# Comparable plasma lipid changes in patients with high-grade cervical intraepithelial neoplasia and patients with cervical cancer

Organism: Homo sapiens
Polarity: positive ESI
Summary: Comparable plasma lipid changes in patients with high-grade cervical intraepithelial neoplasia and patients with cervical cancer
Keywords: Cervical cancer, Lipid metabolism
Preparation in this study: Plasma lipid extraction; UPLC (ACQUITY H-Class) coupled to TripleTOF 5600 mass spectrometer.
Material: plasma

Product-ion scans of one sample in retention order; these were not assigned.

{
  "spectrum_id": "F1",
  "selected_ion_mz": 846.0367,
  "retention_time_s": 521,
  "mass_to_charge": [845.505, 845.587, 846.019, 846.027, 846.039, 846.052, 846.060, 846.393, 846.438, 846.504, 846.516, 846.528],
  "y": [11, 11, 27, 38, 44, 44, 38, 11, 11, 88, 100, 66]
}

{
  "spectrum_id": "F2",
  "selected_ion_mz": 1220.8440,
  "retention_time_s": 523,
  "mass_to_charge": [806.588, 807.568, 828.541, 828.553, 828.569, 829.541, 829.553, 1220.827, 1220.837, 1220.847, 1220.857],
  "y": [23, 20, 58, 48, 31, 27, 47, 95, 100, 93, 70]
}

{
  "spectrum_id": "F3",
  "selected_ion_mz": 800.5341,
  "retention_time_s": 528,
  "mass_to_charge": [742.547, 742.562, 800.533, 800.545],
  "y": [11, 14, 43, 100]
}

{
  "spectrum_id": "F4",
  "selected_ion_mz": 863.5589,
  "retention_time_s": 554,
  "mass_to_charge": [603.515, 603.522, 603.532, 603.539, 603.546, 863.548, 863.565],
  "y": [71, 88, 100, 54, 50, 63, 54]
}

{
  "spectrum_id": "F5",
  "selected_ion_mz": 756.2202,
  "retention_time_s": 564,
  "mass_to_charge": [104.106, 184.071, 660.198, 695.434, 710.572, 730.013, 730.582],
  "y": [32, 100, 32, 32, 32, 32, 32]
}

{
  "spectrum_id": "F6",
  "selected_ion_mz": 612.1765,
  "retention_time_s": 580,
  "mass_to_charge": [612.148, 612.166, 612.173, 612.183, 612.197, 612.208, 612.355, 612.393, 612.432, 612.480, 612.491, 612.505, 612.526, 612.599],
  "y": [15, 41, 100, 78, 48, 26, 7, 7, 4, 11, 11, 22, 11, 7]
}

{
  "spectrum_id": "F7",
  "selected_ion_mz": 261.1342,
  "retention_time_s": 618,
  "mass_to_charge": [59.078, 71.089, 88.049, 98.976, 113.056, 114.063, 132.088, 135.081, 144.929, 149.028, 158.897, 160.032, 178.065, 199.027, 200.963, 219.097, 261.134],
  "y": [2, 2, 2, 2, 2, 2, 2, 2, 2, 2, 2, 2, 2, 2, 2, 5, 100]
}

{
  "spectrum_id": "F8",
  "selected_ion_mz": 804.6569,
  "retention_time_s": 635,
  "mass_to_charge": [745.601, 746.578, 746.589, 746.601, 746.609, 746.624, 804.650, 804.662],
  "y": [27, 48, 86, 86, 70, 32, 100, 71]
}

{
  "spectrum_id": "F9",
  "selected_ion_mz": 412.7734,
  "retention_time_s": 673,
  "mass_to_charge": [319.181, 319.191, 319.199, 319.206, 321.201, 347.228, 412.772],
  "y": [87, 87, 74, 62, 24, 38, 100]
}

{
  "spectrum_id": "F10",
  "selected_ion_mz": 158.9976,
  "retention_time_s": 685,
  "mass_to_charge": [54.985, 54.995, 98.973, 98.979, 158.998],
  "y": [11, 11, 78, 100, 33]
}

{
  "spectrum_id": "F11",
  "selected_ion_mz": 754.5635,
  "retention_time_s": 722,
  "mass_to_charge": [185.082, 203.169, 363.279, 393.297, 590.496, 613.538, 630.501, 653.379, 695.057, 723.662, 723.727, 723.860, 732.939, 746.585, 754.563, 754.574],
  "y": [4, 4, 7, 7, 4, 4, 4, 4, 4, 4, 4, 4, 4, 7, 100, 52]
}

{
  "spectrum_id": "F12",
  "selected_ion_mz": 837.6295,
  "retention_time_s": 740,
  "mass_to_charge": [218.171, 779.560, 800.636, 837.622, 837.630],
  "y": [6, 11, 11, 100, 76]
}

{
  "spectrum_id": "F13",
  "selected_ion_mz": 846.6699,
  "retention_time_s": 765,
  "mass_to_charge": [184.076, 788.584, 788.592, 788.603, 788.611, 788.623, 788.639, 846.662, 846.670],
  "y": [11, 21, 35, 46, 43, 53, 38, 100, 88]
}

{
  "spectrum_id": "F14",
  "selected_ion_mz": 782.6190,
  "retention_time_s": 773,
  "mass_to_charge": [184.080, 737.836, 762.552, 782.612, 782.623],
  "y": [4, 4, 9, 100, 100]
}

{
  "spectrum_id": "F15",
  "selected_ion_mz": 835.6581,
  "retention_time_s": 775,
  "mass_to_charge": [835.513, 835.538, 835.583, 835.599, 835.611, 835.624, 835.636, 835.648, 835.660, 835.669, 835.681, 835.689, 836.089, 836.114],
  "y": [10, 25, 34, 35, 35, 75, 100, 96, 90, 85, 40, 25, 20, 15]
}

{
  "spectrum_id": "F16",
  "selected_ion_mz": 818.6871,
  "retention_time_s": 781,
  "mass_to_charge": [760.607, 760.615, 760.630, 760.638, 760.646, 760.661, 760.673, 812.658, 818.683],
  "y": [41, 58, 97, 100, 97, 54, 29, 28, 93]
}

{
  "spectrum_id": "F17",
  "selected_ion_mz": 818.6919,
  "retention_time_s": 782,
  "mass_to_charge": [759.633, 760.595, 760.611, 760.623, 760.634, 760.642, 760.650, 760.658, 760.666, 760.677, 818.691, 818.703],
  "y": [25, 33, 40, 96, 89, 100, 78, 63, 43, 22, 98, 63]
}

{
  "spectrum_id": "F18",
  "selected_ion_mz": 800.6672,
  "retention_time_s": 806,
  "mass_to_charge": [184.073, 353.264, 507.919, 800.664, 800.672],
  "y": [5, 2, 2, 100, 54]
}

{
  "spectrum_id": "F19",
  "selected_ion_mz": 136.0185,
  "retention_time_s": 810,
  "mass_to_charge": [73.073, 74.068, 77.041, 89.059, 91.053, 91.061, 93.066, 107.070, 109.015, 119.083, 136.019, 136.022],
  "y": [4, 4, 4, 4, 4, 4, 4, 4, 4, 4, 64, 100]
}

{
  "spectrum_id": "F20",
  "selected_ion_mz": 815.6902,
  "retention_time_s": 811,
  "mass_to_charge": [184.069, 815.679],
  "y": [19, 100]
}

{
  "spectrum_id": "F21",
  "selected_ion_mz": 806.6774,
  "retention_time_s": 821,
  "mass_to_charge": [184.077, 748.592, 806.673, 806.681, 806.689],
  "y": [16, 16, 95, 100, 78]
}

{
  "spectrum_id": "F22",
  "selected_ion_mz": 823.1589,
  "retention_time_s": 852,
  "mass_to_charge": [809.637, 809.657, 810.650, 823.156, 823.169],
  "y": [45, 33, 55, 100, 89]
}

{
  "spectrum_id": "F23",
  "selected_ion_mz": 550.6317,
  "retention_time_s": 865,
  "mass_to_charge": [550.351, 550.417, 550.434, 550.473, 550.480, 550.503, 550.589, 550.603, 550.616, 550.626, 550.633, 550.652, 550.901, 550.964, 551.113],
  "y": [7, 10, 20, 7, 10, 13, 17, 48, 100, 90, 89, 37, 7, 3, 3]
}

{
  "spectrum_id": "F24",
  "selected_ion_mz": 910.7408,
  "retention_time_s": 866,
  "mass_to_charge": [852.648, 852.664, 852.677, 852.689, 852.701, 910.737],
  "y": [39, 74, 100, 61, 44, 83]
}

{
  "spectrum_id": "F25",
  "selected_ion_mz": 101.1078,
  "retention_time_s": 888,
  "mass_to_charge": [55.054, 55.062, 57.071, 58.071, 58.075, 59.050, 59.060, 59.064, 59.069, 83.085, 101.104, 101.108],
  "y": [5, 5, 5, 5, 5, 5, 11, 17, 11, 11, 28, 100]
}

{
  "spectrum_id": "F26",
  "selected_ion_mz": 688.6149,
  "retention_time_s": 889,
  "mass_to_charge": [165.001, 688.611, 688.618],
  "y": [4, 66, 100]
}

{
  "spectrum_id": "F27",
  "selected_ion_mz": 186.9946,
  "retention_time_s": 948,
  "mass_to_charge": [88.022, 104.987, 127.953, 127.958, 145.092, 145.098, 169.962, 169.965, 169.969],
  "y": [19, 19, 19, 37, 19, 31, 63, 100, 88]
}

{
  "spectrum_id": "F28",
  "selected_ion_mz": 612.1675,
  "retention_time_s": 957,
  "mass_to_charge": [357.068, 612.170],
  "y": [13, 100]
}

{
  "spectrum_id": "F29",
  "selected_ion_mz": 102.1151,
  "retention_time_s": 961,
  "mass_to_charge": [58.068, 60.048, 60.085, 74.098],
  "y": [21, 100, 77, 43]
}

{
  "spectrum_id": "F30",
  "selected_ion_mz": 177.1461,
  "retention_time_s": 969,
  "mass_to_charge": [59.047, 59.054, 101.095, 101.100, 149.021, 177.146],
  "y": [17, 67, 28, 39, 33, 100]
}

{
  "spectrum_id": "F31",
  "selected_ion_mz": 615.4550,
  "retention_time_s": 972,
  "mass_to_charge": [571.873, 598.469, 615.452],
  "y": [10, 10, 100]
}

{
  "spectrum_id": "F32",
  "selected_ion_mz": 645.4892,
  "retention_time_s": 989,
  "mass_to_charge": [645.240, 645.329, 645.405, 645.430, 645.451, 645.462, 645.473, 645.480, 645.491, 645.785, 645.886, 645.950, 645.972],
  "y": [10, 15, 15, 27, 27, 37, 85, 100, 79, 15, 10, 21, 15]
}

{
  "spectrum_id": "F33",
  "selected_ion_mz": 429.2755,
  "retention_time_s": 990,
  "mass_to_charge": [59.064, 429.270, 429.278],
  "y": [28, 73, 100]
}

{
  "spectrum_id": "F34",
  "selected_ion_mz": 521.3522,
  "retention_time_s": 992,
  "mass_to_charge": [405.249, 463.108, 463.290, 463.296, 463.312, 521.346, 521.356],
  "y": [7, 7, 61, 100, 25, 28, 28]
}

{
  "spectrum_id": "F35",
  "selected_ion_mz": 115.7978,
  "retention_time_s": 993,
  "mass_to_charge": [72.083, 74.099],
  "y": [5, 100]
}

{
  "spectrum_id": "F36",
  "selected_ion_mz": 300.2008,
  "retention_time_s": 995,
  "mass_to_charge": [57.081, 133.083, 177.105, 242.050, 283.168, 283.172, 283.179, 283.263, 300.199],
  "y": [4, 12, 8, 8, 31, 100, 50, 8, 54]
}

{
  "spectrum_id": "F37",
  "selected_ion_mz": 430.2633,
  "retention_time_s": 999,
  "mass_to_charge": [389.220, 430.260, 430.268],
  "y": [21, 100, 71]
}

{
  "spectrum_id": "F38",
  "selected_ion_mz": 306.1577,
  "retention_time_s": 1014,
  "mass_to_charge": [71.085, 80.952, 201.878, 204.086, 217.140, 220.908, 220.943, 231.934, 235.115, 246.121, 247.163, 248.151, 289.191, 306.155],
  "y": [4, 4, 4, 4, 4, 4, 4, 4, 4, 4, 4, 4, 8, 100]
}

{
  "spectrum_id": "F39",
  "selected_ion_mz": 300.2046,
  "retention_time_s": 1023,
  "mass_to_charge": [89.063, 133.083, 133.086, 239.148, 283.160, 283.170, 283.174, 283.179, 283.184, 283.267, 300.206],
  "y": [10, 15, 20, 10, 20, 60, 100, 55, 35, 10, 55]
}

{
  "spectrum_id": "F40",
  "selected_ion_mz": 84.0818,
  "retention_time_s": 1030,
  "mass_to_charge": [84.042, 84.050, 84.081, 84.086, 84.090],
  "y": [4, 13, 100, 50, 23]
}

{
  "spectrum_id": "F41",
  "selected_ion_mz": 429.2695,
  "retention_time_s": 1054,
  "mass_to_charge": [88.113, 429.269],
  "y": [19, 100]
}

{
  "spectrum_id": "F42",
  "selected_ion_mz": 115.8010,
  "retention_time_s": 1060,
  "mass_to_charge": [72.085, 74.098],
  "y": [5, 100]
}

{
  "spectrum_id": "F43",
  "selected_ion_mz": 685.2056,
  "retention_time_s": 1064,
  "mass_to_charge": [430.089, 641.082, 685.198, 685.210],
  "y": [10, 7, 100, 71]
}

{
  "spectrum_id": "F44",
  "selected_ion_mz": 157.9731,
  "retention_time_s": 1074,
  "mass_to_charge": [98.959, 98.963, 98.967, 98.971, 98.974, 98.977, 98.982, 116.945, 116.949, 157.976],
  "y": [28, 29, 21, 46, 46, 100, 25, 16, 16, 85]
}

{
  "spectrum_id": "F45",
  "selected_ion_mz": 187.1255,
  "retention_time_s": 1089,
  "mass_to_charge": [88.023, 128.953, 145.096, 145.099, 187.123, 187.129],
  "y": [16, 8, 12, 16, 40, 100]
}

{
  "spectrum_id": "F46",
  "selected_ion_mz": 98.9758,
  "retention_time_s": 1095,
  "mass_to_charge": [54.985, 54.991, 58.064, 58.069, 58.073, 72.047, 96.997, 98.973, 98.976, 98.980],
  "y": [7, 11, 11, 11, 18, 7, 8, 56, 100, 48]
}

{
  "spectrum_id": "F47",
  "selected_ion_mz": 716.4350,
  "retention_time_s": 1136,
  "mass_to_charge": [239.157, 672.803, 685.813, 685.902, 686.280, 687.442, 693.795, 694.279, 694.655, 694.789, 699.400, 706.288, 714.460, 716.429, 716.444],
  "y": [6, 13, 6, 6, 6, 6, 6, 6, 6, 6, 6, 6, 6, 57, 100]
}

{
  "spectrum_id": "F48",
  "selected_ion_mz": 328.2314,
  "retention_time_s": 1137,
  "mass_to_charge": [78.045, 250.998, 311.261, 311.296, 328.227],
  "y": [32, 65, 65, 32, 100]
}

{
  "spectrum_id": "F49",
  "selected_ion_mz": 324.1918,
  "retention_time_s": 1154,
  "mass_to_charge": [149.023, 205.080, 205.084, 205.088, 238.910, 271.206, 279.149, 279.156, 279.163, 324.188],
  "y": [86, 28, 42, 42, 28, 28, 72, 100, 72, 86]
}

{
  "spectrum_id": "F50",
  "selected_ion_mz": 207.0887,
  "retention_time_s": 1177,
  "mass_to_charge": [89.062, 133.086, 145.118, 146.916, 146.919, 146.926, 150.027, 151.024, 151.095, 207.090],
  "y": [20, 15, 15, 100, 54, 20, 15, 24, 24, 29]
}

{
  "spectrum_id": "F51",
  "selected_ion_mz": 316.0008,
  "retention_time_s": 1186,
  "mass_to_charge": [256.958, 256.965, 256.972, 299.274, 299.281, 299.286, 299.294, 299.301, 315.998],
  "y": [32, 53, 27, 21, 47, 32, 100, 47, 21]
}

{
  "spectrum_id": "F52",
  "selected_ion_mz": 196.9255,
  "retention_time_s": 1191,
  "mass_to_charge": [113.031, 155.080, 155.085, 155.089, 155.117],
  "y": [39, 100, 80, 80, 39]
}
